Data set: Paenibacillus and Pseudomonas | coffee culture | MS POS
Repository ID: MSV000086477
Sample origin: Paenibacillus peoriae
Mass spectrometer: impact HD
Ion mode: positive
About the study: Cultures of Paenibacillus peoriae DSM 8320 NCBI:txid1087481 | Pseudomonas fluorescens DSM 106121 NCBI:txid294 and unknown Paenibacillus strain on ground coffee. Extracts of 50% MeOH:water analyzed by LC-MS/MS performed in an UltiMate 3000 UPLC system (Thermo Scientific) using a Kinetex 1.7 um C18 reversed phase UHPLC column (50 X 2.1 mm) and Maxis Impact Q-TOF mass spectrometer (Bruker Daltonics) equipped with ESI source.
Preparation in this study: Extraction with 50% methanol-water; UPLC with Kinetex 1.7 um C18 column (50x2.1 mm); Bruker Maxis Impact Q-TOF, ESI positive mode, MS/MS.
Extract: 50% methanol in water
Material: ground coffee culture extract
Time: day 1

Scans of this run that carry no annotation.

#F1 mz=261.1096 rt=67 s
70.013 | 16.6
91.008 | 7.1
98.929 | 77.9
110.018 | 7.4
116.945 | 32.2
120.039 | 12.0
121.045 | 11.6
122.017 | 6.8
132.042 | 14.0
133.040 | 9.8
134.023 | 11.2
134.958 | 13.9
148.041 | 12.4
148.076 | 17.8
150.056 | 6.9
158.061 | 10.9
159.061 | 9.3
164.037 | 6.9
174.059 | 12.7
175.056 | 10.8
181.065 | 14.6
187.068 | 6.7
188.039 | 12.9
188.076 | 11.8
200.083 | 8.1
202.057 | 15.4
203.057 | 7.0
214.060 | 7.0
215.059 | 7.9
216.038 | 6.7
216.075 | 16.7
217.071 | 7.4
218.056 | 6.8
244.075 | 10.7
259.095 | 14.1
261.109 | 100.0

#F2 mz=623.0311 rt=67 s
163.006 | 8.9
289.925 | 4.1
331.940 | 8.5
351.948 | 4.2
393.958 | 14.8
413.967 | 8.6
415.962 | 11.2
455.979 | 13.4
457.972 | 4.7
475.987 | 18.0
477.984 | 34.9
540.002 | 82.2
541.008 | 11.8
558.014 | 27.3
623.031 | 100.0

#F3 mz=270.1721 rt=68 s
86.996 | 12.5
95.999 | 17.2
98.014 | 15.5
98.929 | 9.7
109.022 | 7.3
110.018 | 7.4
122.019 | 10.3
123.004 | 93.7
124.001 | 26.5
137.028 | 7.3
138.026 | 22.1
138.089 | 13.9
139.048 | 7.0
141.065 | 13.8
146.023 | 7.0
148.040 | 7.4
152.034 | 11.3
162.022 | 8.0
162.057 | 7.0
163.005 | 8.3
163.050 | 7.5
166.091 | 14.6
178.056 | 10.4
183.120 | 73.6
184.121 | 8.1
190.055 | 12.5
195.060 | 20.3
209.056 | 7.9
211.118 | 100.0
212.089 | 7.8
212.122 | 19.5
242.099 | 7.6
253.145 | 11.3
268.096 | 8.6
268.121 | 7.9
270.174 | 20.3

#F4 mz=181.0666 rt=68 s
94.018 | 2.5
106.021 | 2.4
107.016 | 3.5
108.025 | 7.3
109.033 | 4.7
111.012 | 2.7
118.012 | 2.6
120.027 | 3.6
121.035 | 85.9
122.043 | 24.0
124.011 | 5.3
125.031 | 3.5
132.028 | 2.8
133.038 | 100.0
134.022 | 4.9
134.041 | 8.5
135.054 | 16.9
145.040 | 4.9
149.036 | 3.2
150.044 | 4.2
163.054 | 3.4
164.040 | 2.2

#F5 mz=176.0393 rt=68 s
80.000 | 8.0
80.984 | 16.7
92.002 | 3.8
93.011 | 4.7
94.018 | 3.7
103.009 | 3.5
104.005 | 5.2
106.021 | 3.8
107.029 | 15.8
108.001 | 21.8
117.014 | 5.2
118.023 | 7.2
120.040 | 10.0
122.018 | 3.2
125.006 | 7.7
126.015 | 17.6
130.027 | 28.4
131.034 | 26.9
132.041 | 13.6
133.014 | 50.7
133.039 | 4.7
134.021 | 12.9
144.044 | 31.6
145.048 | 6.9
146.023 | 15.8
146.060 | 17.1
147.030 | 9.3
148.040 | 31.6
149.042 | 4.2
150.057 | 3.8
158.025 | 8.1
159.031 | 4.8
160.039 | 3.7
173.050 | 8.0
174.060 | 100.0
176.039 | 30.9

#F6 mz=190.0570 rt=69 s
80.001 | 2.3
80.985 | 5.0
91.007 | 2.5
94.019 | 2.6
103.009 | 2.4
105.026 | 2.4
108.000 | 7.9
109.010 | 3.2
110.017 | 8.1
111.996 | 2.3
115.013 | 2.6
117.021 | 3.1
118.023 | 4.7
120.039 | 5.7
122.020 | 3.6
123.029 | 3.4
130.027 | 2.5
132.040 | 5.0
133.015 | 9.5
134.023 | 6.6
143.036 | 2.8
144.044 | 4.3
145.041 | 5.4
146.024 | 22.9
147.032 | 18.7
148.038 | 5.0
160.042 | 8.4
160.074 | 2.5
162.020 | 2.3
162.058 | 23.4
163.058 | 2.7
172.043 | 6.5
175.032 | 5.1
188.041 | 3.3
188.076 | 5.0
190.057 | 100.0

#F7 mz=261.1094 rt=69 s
70.013 | 7.4
98.930 | 38.2
116.944 | 31.2
120.039 | 7.1
121.035 | 9.3
122.019 | 7.2
132.042 | 8.2
133.040 | 7.4
134.022 | 8.8
134.959 | 15.6
135.055 | 7.1
144.045 | 7.9
146.025 | 8.6
148.038 | 8.0
148.076 | 25.7
152.972 | 8.1
158.063 | 9.0
162.057 | 6.1
163.004 | 5.8
173.051 | 6.3
174.058 | 9.6
175.063 | 9.4
181.067 | 15.1
188.040 | 11.1
189.048 | 5.6
200.045 | 8.3
201.082 | 5.8
202.058 | 14.7
214.056 | 6.2
216.075 | 16.7
218.093 | 6.0
230.056 | 7.2
244.075 | 8.6
259.089 | 12.2
259.125 | 8.1
261.110 | 100.0

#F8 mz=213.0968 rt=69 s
80.984 | 20.8
91.008 | 21.9
103.011 | 12.0
107.026 | 20.5
108.023 | 12.2
120.026 | 19.0
120.038 | 17.0
121.024 | 26.5
122.018 | 12.9
122.043 | 30.2
123.005 | 18.7
123.052 | 67.6
125.029 | 12.3
126.013 | 15.9
132.919 | 25.1
134.022 | 15.9
134.046 | 19.9
135.053 | 100.0
142.917 | 12.3
144.044 | 13.2
147.054 | 43.5
148.063 | 13.4
149.071 | 85.6
150.021 | 19.2
150.056 | 26.1
150.935 | 34.3
151.052 | 39.8
152.036 | 21.0
153.019 | 27.8
159.059 | 14.5
165.073 | 15.0
166.055 | 22.0
171.060 | 13.1
177.070 | 46.9
195.083 | 19.6
211.082 | 14.7

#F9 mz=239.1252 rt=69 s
84.032 | 15.2
95.998 | 29.8
96.035 | 32.3
98.051 | 35.2
98.930 | 100.0
109.023 | 15.1
116.944 | 40.3
120.040 | 27.3
122.017 | 24.0
122.057 | 16.7
124.072 | 25.6
135.005 | 26.3
135.052 | 14.5
136.036 | 25.9
142.965 | 16.9
144.992 | 20.8
148.039 | 31.8
149.023 | 23.1
150.019 | 19.1
152.036 | 14.3
152.073 | 35.3
152.952 | 15.6
161.040 | 21.0
163.005 | 80.8
163.051 | 14.2
165.071 | 23.8
170.965 | 20.2
175.054 | 14.8
177.073 | 14.9
178.053 | 22.3
188.974 | 16.1
192.069 | 31.0
193.038 | 16.3
193.067 | 14.5
220.072 | 20.2
237.106 | 15.2

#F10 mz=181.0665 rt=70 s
80.000 | 2.4
93.000 | 2.1
94.019 | 2.1
107.016 | 4.9
108.025 | 9.1
109.033 | 5.6
111.013 | 2.1
118.013 | 3.1
120.027 | 2.2
121.035 | 96.0
122.043 | 26.5
123.049 | 2.6
124.011 | 2.6
125.031 | 3.9
126.003 | 2.2
132.029 | 2.8
133.038 | 100.0
134.023 | 2.8
134.041 | 9.0
135.054 | 18.5
145.039 | 6.6
149.037 | 2.3
150.043 | 4.3
151.053 | 2.2
163.053 | 4.9
181.070 | 2.4

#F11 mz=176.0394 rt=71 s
80.000 | 10.9
80.984 | 21.2
92.003 | 4.4
93.011 | 3.4
94.019 | 5.6
95.999 | 11.0
103.011 | 7.3
104.006 | 5.7
106.021 | 3.4
107.029 | 12.8
108.001 | 27.1
108.034 | 4.2
117.015 | 7.1
118.022 | 4.2
120.002 | 4.7
120.039 | 9.0
125.006 | 7.6
126.016 | 10.7
130.026 | 24.2
131.033 | 26.3
132.039 | 12.4
133.014 | 56.0
133.036 | 5.0
134.020 | 11.6
144.044 | 37.1
145.047 | 5.2
146.024 | 21.6
146.060 | 14.2
147.033 | 6.2
148.040 | 32.3
158.027 | 4.0
159.032 | 9.6
160.040 | 3.2
173.051 | 7.9
174.059 | 100.0
176.039 | 26.5

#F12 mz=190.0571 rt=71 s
80.984 | 6.2
91.008 | 3.0
94.018 | 4.1
106.021 | 3.0
108.000 | 6.1
109.010 | 2.8
110.018 | 5.0
115.012 | 3.2
117.018 | 3.6
118.023 | 4.8
120.039 | 5.5
122.020 | 11.4
123.028 | 4.3
128.011 | 3.3
130.026 | 4.5
132.042 | 5.9
133.013 | 12.1
134.021 | 9.4
134.057 | 3.3
141.004 | 3.8
142.026 | 2.9
144.044 | 8.4
145.040 | 6.7
146.024 | 21.7
146.048 | 2.7
147.031 | 17.0
148.041 | 7.3
160.042 | 13.8
160.078 | 3.1
162.058 | 25.3
172.043 | 5.0
174.059 | 3.9
175.031 | 5.7
188.043 | 6.7
188.078 | 6.8
190.057 | 100.0

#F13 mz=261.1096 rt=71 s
70.013 | 6.6
91.008 | 9.7
95.999 | 6.9
98.930 | 78.4
108.002 | 6.8
116.944 | 30.1
120.039 | 7.6
122.018 | 8.5
132.043 | 10.1
133.038 | 6.6
134.022 | 11.6
134.958 | 18.8
136.035 | 6.7
148.076 | 52.5
149.079 | 7.8
152.973 | 10.7
158.058 | 7.1
164.038 | 9.1
165.071 | 6.7
172.043 | 7.8
174.059 | 15.6
175.066 | 19.6
181.067 | 9.0
186.063 | 7.4
188.042 | 12.7
188.076 | 10.5
202.058 | 17.2
203.057 | 7.0
204.072 | 7.0
214.060 | 6.7
215.062 | 7.9
216.076 | 14.1
244.073 | 10.4
259.093 | 14.3
259.122 | 13.5
261.109 | 100.0

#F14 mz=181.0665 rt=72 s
106.021 | 2.5
107.016 | 4.9
108.024 | 5.8
109.032 | 6.5
111.013 | 2.2
118.014 | 3.5
120.029 | 3.6
121.035 | 85.4
122.042 | 27.4
123.048 | 2.9
124.011 | 2.5
125.031 | 3.1
132.030 | 3.1
133.038 | 100.0
134.021 | 3.6
134.042 | 9.5
135.054 | 18.4
145.039 | 4.4
149.037 | 2.5
150.043 | 5.0
151.051 | 2.2
163.053 | 4.0

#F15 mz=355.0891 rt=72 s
116.991 | 3.9
123.003 | 3.1
135.006 | 14.3
144.992 | 13.0
163.006 | 100.0
164.009 | 10.5
165.019 | 3.2

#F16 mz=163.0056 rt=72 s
79.006 | 14.1
79.999 | 7.7
88.991 | 100.0
91.007 | 7.5
94.022 | 7.7
95.003 | 32.1
105.000 | 8.7
106.022 | 29.1
107.028 | 11.1
108.002 | 11.1
110.016 | 16.2
116.991 | 37.2
118.024 | 29.6
119.018 | 13.4
120.039 | 9.0
121.044 | 8.5
122.019 | 37.7
123.027 | 8.8
124.037 | 9.7
132.040 | 9.9
133.016 | 13.6
133.040 | 32.4
134.021 | 24.6
134.059 | 11.4
135.006 | 33.0
136.038 | 58.3
143.026 | 12.1
144.019 | 8.5
145.041 | 13.1
146.023 | 39.0
146.057 | 9.8
147.030 | 13.7
148.040 | 40.0
149.046 | 19.6
161.043 | 8.4
161.074 | 13.9

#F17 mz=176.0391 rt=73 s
80.001 | 4.0
80.984 | 21.3
92.002 | 5.7
95.998 | 4.6
104.005 | 7.2
105.024 | 3.8
106.021 | 3.4
107.029 | 16.8
108.000 | 22.2
115.013 | 4.2
117.017 | 7.2
118.023 | 7.2
120.003 | 4.3
120.039 | 7.1
122.020 | 4.6
125.006 | 3.6
126.015 | 8.6
130.025 | 21.1
131.034 | 24.7
132.007 | 8.5
132.041 | 13.7
133.013 | 60.7
134.021 | 14.6
136.035 | 3.3
144.044 | 43.5
146.024 | 22.0
146.060 | 12.9
147.031 | 9.8
148.039 | 21.8
150.056 | 3.6
158.026 | 8.0
159.031 | 7.1
160.041 | 6.3
173.050 | 6.2
174.060 | 100.0
176.039 | 27.2

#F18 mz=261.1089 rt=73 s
91.007 | 17.4
98.930 | 100.0
107.030 | 11.3
116.944 | 63.8
120.039 | 11.6
122.020 | 10.9
123.009 | 8.8
132.042 | 11.7
133.044 | 13.8
134.025 | 11.8
134.959 | 33.9
144.044 | 12.4
148.075 | 87.4
149.080 | 8.7
152.972 | 20.0
158.063 | 9.5
160.043 | 12.0
162.058 | 8.4
165.069 | 9.4
172.042 | 10.2
174.059 | 24.6
175.065 | 27.1
176.038 | 13.2
181.067 | 13.4
188.077 | 14.3
194.988 | 8.6
202.058 | 12.4
203.059 | 10.2
214.059 | 15.0
216.075 | 18.6
217.076 | 14.7
218.092 | 9.3
244.075 | 12.7
259.090 | 19.0
259.125 | 11.2
261.109 | 85.8

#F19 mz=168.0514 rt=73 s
64.985 | 6.0
79.005 | 6.3
80.001 | 8.3
80.984 | 4.9
91.007 | 6.1
92.004 | 6.8
94.017 | 4.8
95.003 | 100.0
96.006 | 5.5
97.020 | 6.0
106.019 | 5.5
107.014 | 7.8
108.002 | 18.7
109.007 | 10.6
110.016 | 13.1
120.041 | 7.5
121.038 | 9.3
122.019 | 30.0
123.027 | 16.3
124.034 | 33.6
125.003 | 26.4
125.037 | 4.6
133.014 | 8.8
136.036 | 9.1
137.009 | 4.3
137.046 | 5.5
138.016 | 17.1
138.049 | 4.9
140.034 | 8.5
141.022 | 5.7
148.040 | 42.0
148.075 | 4.3
149.043 | 6.0
151.064 | 7.5
166.053 | 44.2
166.091 | 13.5

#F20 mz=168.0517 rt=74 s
67.001 | 7.8
79.999 | 13.9
91.006 | 6.5
93.020 | 6.8
94.018 | 7.6
95.003 | 83.7
95.039 | 6.5
104.006 | 7.6
108.002 | 9.5
109.009 | 7.1
109.030 | 6.4
110.016 | 9.8
111.997 | 7.3
120.040 | 8.3
121.036 | 10.1
122.021 | 24.0
123.026 | 6.2
124.035 | 56.9
125.002 | 36.4
133.013 | 7.3
134.021 | 7.3
136.038 | 5.7
137.011 | 7.4
137.043 | 6.2
138.018 | 13.3
138.046 | 5.9
140.033 | 12.7
148.002 | 7.8
148.039 | 100.0
149.043 | 10.2
150.019 | 17.8
151.050 | 6.1
152.034 | 7.2
166.053 | 45.2
166.089 | 8.5
168.050 | 10.1

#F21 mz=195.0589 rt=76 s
83.011 | 5.8
108.997 | 4.0
110.028 | 22.9
123.002 | 12.6
138.029 | 100.0
139.031 | 5.7
195.059 | 28.3

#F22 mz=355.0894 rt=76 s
116.992 | 4.1
123.004 | 2.1
135.006 | 12.9
144.992 | 12.1
163.006 | 100.0
164.009 | 9.6
165.020 | 2.9

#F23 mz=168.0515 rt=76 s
67.000 | 5.8
79.004 | 4.8
80.000 | 10.4
80.984 | 15.2
91.008 | 12.7
94.022 | 5.5
95.003 | 56.1
96.004 | 4.9
103.011 | 4.8
106.022 | 10.7
107.002 | 5.1
108.002 | 8.6
109.010 | 6.8
110.017 | 22.5
120.004 | 4.8
121.036 | 23.2
122.019 | 21.6
123.027 | 12.1
124.034 | 38.1
125.003 | 23.7
125.041 | 6.8
126.011 | 11.0
127.001 | 8.3
133.017 | 8.0
135.045 | 5.0
136.036 | 5.6
137.009 | 6.5
137.045 | 5.0
138.018 | 13.7
138.042 | 6.1
139.018 | 7.2
140.031 | 13.5
148.039 | 100.0
149.043 | 11.8
150.020 | 5.9
166.054 | 45.3

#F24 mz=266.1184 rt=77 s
95.998 | 8.2
108.000 | 2.3
116.991 | 4.5
122.019 | 2.9
124.000 | 3.4
135.005 | 18.4
136.005 | 2.0
136.037 | 3.9
144.992 | 14.1
148.039 | 2.2
160.042 | 2.2
163.006 | 100.0
164.010 | 6.6
164.039 | 2.5
207.038 | 95.2
208.042 | 9.2
218.093 | 2.2
221.103 | 8.2
264.102 | 3.1
264.137 | 4.4
266.118 | 2.7

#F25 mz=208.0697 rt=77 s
80.985 | 9.4
95.998 | 35.3
107.030 | 16.5
108.000 | 15.8
117.016 | 23.7
118.022 | 9.2
120.004 | 10.7
120.039 | 9.7
122.019 | 14.8
128.031 | 10.5
131.033 | 12.8
132.042 | 17.2
133.015 | 10.1
133.037 | 9.6
134.022 | 27.4
136.039 | 15.0
144.044 | 12.1
146.024 | 23.4
148.004 | 14.0
148.040 | 30.8
148.076 | 17.5
149.045 | 9.1
150.055 | 18.7
159.034 | 63.2
160.042 | 100.0
161.042 | 11.0
162.023 | 11.3
162.057 | 21.0
164.039 | 17.2
164.074 | 15.3
172.044 | 12.2
188.042 | 9.4
190.057 | 83.1
206.057 | 13.9
206.091 | 24.2
208.069 | 17.5

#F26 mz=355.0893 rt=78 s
116.992 | 4.1
123.003 | 2.3
135.006 | 14.2
144.992 | 12.3
163.006 | 100.0
164.009 | 9.2
165.019 | 2.8

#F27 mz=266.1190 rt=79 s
95.999 | 8.4
116.992 | 6.3
123.999 | 2.8
134.021 | 2.9
135.006 | 15.9
136.007 | 2.5
144.992 | 13.4
163.006 | 92.1
164.009 | 8.5
164.040 | 2.0
190.058 | 2.0
204.073 | 2.2
207.038 | 100.0
208.042 | 8.8
209.045 | 2.2
221.103 | 5.5
264.104 | 3.0
264.138 | 4.7
266.119 | 5.1

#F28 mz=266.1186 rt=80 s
95.998 | 7.4
116.992 | 5.0
124.000 | 2.5
135.006 | 17.4
144.992 | 14.9
163.006 | 94.3
164.010 | 8.1
207.038 | 100.0
208.043 | 11.8
221.105 | 5.2
264.104 | 3.3
266.117 | 2.0

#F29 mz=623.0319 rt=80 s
163.006 | 15.0
289.925 | 4.1
331.939 | 8.1
351.947 | 8.2
393.960 | 17.4
395.956 | 4.2
413.967 | 10.4
415.963 | 11.9
455.979 | 15.6
457.975 | 4.1
475.986 | 19.2
477.983 | 34.8
540.003 | 92.0
541.007 | 9.5
558.015 | 25.6
559.015 | 4.2
623.033 | 100.0

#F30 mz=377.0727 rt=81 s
110.027 | 13.4
120.039 | 16.1
121.035 | 7.1
123.004 | 23.9
124.006 | 6.5
135.006 | 7.8
136.024 | 11.5
138.030 | 11.4
139.032 | 6.6
144.993 | 7.0
163.006 | 71.8
164.009 | 13.2
165.021 | 20.0
166.025 | 8.0
166.051 | 7.0
168.051 | 8.3
180.036 | 8.1
181.063 | 9.6
188.042 | 8.9
188.074 | 6.6
189.028 | 8.4
194.055 | 10.8
195.060 | 100.0
196.061 | 6.7
197.101 | 10.0
210.087 | 6.6
218.979 | 8.1
221.074 | 6.7
232.076 | 6.7
239.000 | 7.4
249.007 | 7.2
267.018 | 7.5
360.125 | 6.7
374.155 | 8.5
375.149 | 13.2
377.076 | 24.4

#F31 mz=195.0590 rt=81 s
83.011 | 7.0
108.996 | 3.5
110.028 | 25.2
123.003 | 14.3
138.029 | 100.0
139.031 | 5.5
195.059 | 27.3

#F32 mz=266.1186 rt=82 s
95.999 | 6.5
116.993 | 5.3
123.999 | 2.3
135.006 | 13.8
144.993 | 13.8
163.006 | 98.6
164.009 | 8.7
207.038 | 100.0
208.042 | 11.9
221.102 | 5.0
264.104 | 2.8
264.139 | 2.5
266.118 | 2.1

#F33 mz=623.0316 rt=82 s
163.005 | 13.1
289.925 | 4.3
331.939 | 6.8
351.945 | 3.9
393.959 | 15.2
413.967 | 12.2
415.961 | 9.8
455.981 | 16.1
457.977 | 4.9
475.986 | 17.5
477.983 | 30.5
540.003 | 83.6
541.004 | 7.9
558.015 | 27.1
623.031 | 100.0

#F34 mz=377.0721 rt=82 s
86.012 | 8.3
110.026 | 7.7
116.992 | 8.5
120.040 | 19.0
122.021 | 9.8
123.003 | 19.8
127.001 | 6.9
135.007 | 19.0
136.035 | 10.3
138.027 | 10.5
144.992 | 10.4
152.035 | 9.3
163.005 | 85.9
164.008 | 12.8
165.023 | 14.2
166.025 | 7.9
176.038 | 7.9
189.029 | 10.0
190.054 | 9.6
195.059 | 100.0
196.061 | 15.1
197.099 | 8.9
212.980 | 8.1
215.025 | 15.9
221.074 | 14.2
222.053 | 8.0
230.995 | 9.2
239.000 | 8.0
244.073 | 8.0
273.007 | 8.8
330.120 | 8.0
358.146 | 7.0
375.119 | 8.5
375.148 | 16.6
375.182 | 14.2
377.073 | 19.3

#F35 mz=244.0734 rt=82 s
83.996 | 9.0
98.052 | 7.9
108.001 | 65.0
109.008 | 11.2
120.039 | 8.2
122.019 | 12.3
123.004 | 74.4
132.041 | 5.8
134.021 | 9.3
135.007 | 6.7
136.036 | 5.4
137.032 | 8.6
144.044 | 5.3
146.024 | 5.3
148.042 | 5.8
160.042 | 6.5
163.005 | 12.0
174.060 | 10.0
187.063 | 6.0
188.039 | 7.0
188.074 | 5.5
198.064 | 8.3
199.071 | 5.4
200.041 | 18.0
200.075 | 7.2
201.049 | 5.5
202.060 | 5.8
214.060 | 7.0
216.079 | 6.6
226.062 | 12.8
228.042 | 6.5
228.076 | 8.3
229.048 | 6.9
231.064 | 9.0
242.097 | 12.3
244.074 | 100.0

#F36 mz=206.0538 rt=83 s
95.999 | 12.3
107.028 | 19.0
117.016 | 19.3
118.025 | 9.8
120.041 | 9.9
122.021 | 9.5
126.999 | 9.4
131.033 | 11.2
132.042 | 30.9
133.013 | 14.8
133.039 | 15.9
134.021 | 43.3
135.006 | 15.3
135.027 | 11.4
144.043 | 17.3
145.043 | 8.9
146.024 | 20.8
146.059 | 10.7
147.030 | 19.5
148.040 | 54.7
148.078 | 14.2
149.043 | 9.5
158.024 | 8.8
160.042 | 70.5
161.037 | 13.0
162.022 | 43.6
162.059 | 27.0
163.005 | 27.4
163.028 | 14.7
164.036 | 11.7
176.042 | 11.6
178.055 | 100.0
188.041 | 32.3
204.039 | 16.3
204.072 | 29.7
206.055 | 38.0

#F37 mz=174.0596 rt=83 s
80.984 | 8.6
91.008 | 4.1
93.012 | 2.3
94.019 | 3.0
95.998 | 5.4
98.931 | 2.7
103.009 | 2.0
106.020 | 3.9
107.030 | 12.3
108.002 | 3.3
115.012 | 4.0
117.017 | 4.4
118.022 | 4.5
120.005 | 2.6
120.040 | 6.0
125.007 | 5.5
130.027 | 15.7
131.033 | 17.7
132.041 | 5.3
133.013 | 8.1
134.019 | 5.0
144.044 | 38.0
145.047 | 4.0
146.023 | 5.8
146.060 | 10.8
147.029 | 2.4
147.064 | 2.0
148.042 | 7.2
157.042 | 3.2
158.025 | 3.1
158.049 | 3.0
159.032 | 10.9
159.057 | 2.2
160.030 | 6.0
172.045 | 4.9
174.060 | 100.0

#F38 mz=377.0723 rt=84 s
86.048 | 8.5
95.999 | 5.3
110.027 | 8.7
120.041 | 7.2
123.006 | 15.9
134.022 | 5.4
135.005 | 17.2
136.038 | 8.7
137.032 | 5.5
138.027 | 18.6
144.992 | 12.9
151.004 | 5.7
163.005 | 70.7
164.011 | 9.4
164.038 | 5.6
165.024 | 14.2
166.023 | 7.5
178.054 | 5.7
180.046 | 6.0
181.066 | 6.2
182.052 | 5.6
184.988 | 8.0
195.059 | 100.0
196.063 | 7.2
202.061 | 5.2
210.084 | 5.3
214.080 | 6.9
215.028 | 12.8
221.077 | 9.8
251.079 | 5.9
273.004 | 7.5
330.120 | 7.8
374.146 | 5.4
375.111 | 10.0
375.154 | 12.2
377.073 | 22.7

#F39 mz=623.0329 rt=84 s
163.006 | 14.8
268.062 | 5.2
289.925 | 4.6
331.940 | 8.9
351.946 | 6.2
393.958 | 17.0
395.958 | 4.8
413.967 | 13.6
415.962 | 13.6
455.980 | 15.5
457.974 | 4.8
475.986 | 19.0
477.982 | 34.5
478.987 | 4.3
540.002 | 86.0
541.006 | 9.1
558.014 | 28.7
620.236 | 5.4
623.033 | 100.0

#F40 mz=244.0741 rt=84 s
83.996 | 11.4
108.002 | 72.8
109.007 | 9.0
120.040 | 6.6
122.018 | 14.2
123.004 | 52.2
126.014 | 9.9
129.031 | 6.2
134.021 | 7.7
134.057 | 5.5
135.006 | 7.0
136.036 | 5.8
150.055 | 6.5
158.062 | 8.6
160.042 | 9.6
163.007 | 17.2
165.066 | 5.2
172.043 | 7.7
174.060 | 5.6
184.044 | 7.3
188.042 | 9.9
198.062 | 5.2
200.043 | 22.2
200.079 | 7.4
201.047 | 6.2
202.060 | 9.1
214.057 | 6.1
215.030 | 7.7
216.076 | 6.1
226.057 | 6.1
228.043 | 5.6
228.077 | 11.6
229.084 | 5.8
231.069 | 5.2
242.096 | 15.8
244.073 | 100.0
